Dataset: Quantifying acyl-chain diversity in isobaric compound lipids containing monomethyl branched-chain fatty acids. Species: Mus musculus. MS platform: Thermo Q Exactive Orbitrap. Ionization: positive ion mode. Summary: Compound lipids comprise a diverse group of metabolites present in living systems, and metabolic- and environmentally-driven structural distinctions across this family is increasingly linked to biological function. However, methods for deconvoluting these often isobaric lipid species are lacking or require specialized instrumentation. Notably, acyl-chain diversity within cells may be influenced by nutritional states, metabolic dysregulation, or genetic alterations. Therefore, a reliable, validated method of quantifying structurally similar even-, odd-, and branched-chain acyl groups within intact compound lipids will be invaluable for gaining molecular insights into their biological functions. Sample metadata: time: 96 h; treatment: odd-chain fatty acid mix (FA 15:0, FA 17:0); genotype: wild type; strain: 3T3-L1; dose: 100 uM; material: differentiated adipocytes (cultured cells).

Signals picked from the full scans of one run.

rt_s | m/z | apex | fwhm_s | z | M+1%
1837 | 850.7851 | 8.8e5 | 2 | 1 | 56
1837 | 848.7698 | 8.6e5 | 2 | 1 | 61
1837 | 836.7694 | 6.2e5 | 2 | 1 | 54
1837 | 876.8012 | 4.4e5 | 2 | - | -
1837 | 808.7384 | 4.3e5 | 2 | - | -
1837 | 794.7227 | 3.8e5 | 2 | - | -
1837 | 862.7854 | 3.7e5 | 2 | 1 | 56
1837 | 864.8006 | 3.5e5 | 2 | 1 | 55
1837 | 846.7545 | 3.3e5 | 2 | 1 | 58
1837 | 878.8158 | 3.1e5 | 2 | 1 | 52
1837 | 835.7580 | 2.8e5 | 3 | - | -
1841 | 964.9268 | 6.2e5 | 8 | 1 | 66
1845 | 862.7856 | 3.5e5 | 5 | 1 | 62
1845 | 824.7684 | 4.6e5 | 5 | - | -
1848 | 822.7543 | 9.9e5 | 4 | - | -
1848 | 848.7700 | 8.7e5 | 4 | - | -
1848 | 820.7387 | 7.8e5 | 4 | 1 | 56
1848 | 834.7547 | 4.8e5 | 4 | 1 | 62
1848 | 837.7734 | 3.8e5 | 4 | - | -
1851 | 823.7581 | 5.2e5 | 2 | - | -
1851 | 851.7889 | 4.6e5 | 2 | - | -
1851 | 849.7734 | 4.1e5 | 2 | - | -
1851 | 391.3109 | 3.6e5 | 41 | 1 | 28
1851 | 864.8008 | 3.1e5 | 2 | - | -
1851 | 846.7541 | 3.0e5 | 2 | - | -
1851 | 794.7228 | 2.8e5 | 2 | - | -
1857 | 391.3053 | 2.8e5 | 4 | - | -
1873 | 822.7537 | 1.9e6 | 1 | 1 | 50
1873 | 848.7699 | 1.5e6 | 1 | 1 | 55
1873 | 820.7387 | 1.4e6 | 1 | 1 | 56
1873 | 850.7850 | 1.4e6 | 1 | 1 | 52
1873 | 836.7695 | 1.1e6 | 1 | 1 | 53
1873 | 834.7544 | 9.0e5 | 1 | 1 | 51
1873 | 824.7683 | 8.6e5 | 1 | 1 | 44
1873 | 808.7383 | 6.9e5 | 1 | 1 | 56
1873 | 876.8012 | 6.7e5 | 1 | 1 | 61
1873 | 862.7856 | 6.5e5 | 1 | 1 | 61
1873 | 794.7226 | 6.1e5 | 1 | 1 | 49
1873 | 864.8005 | 5.9e5 | 1 | 1 | 54
1873 | 846.7543 | 5.4e5 | 1 | 1 | 57
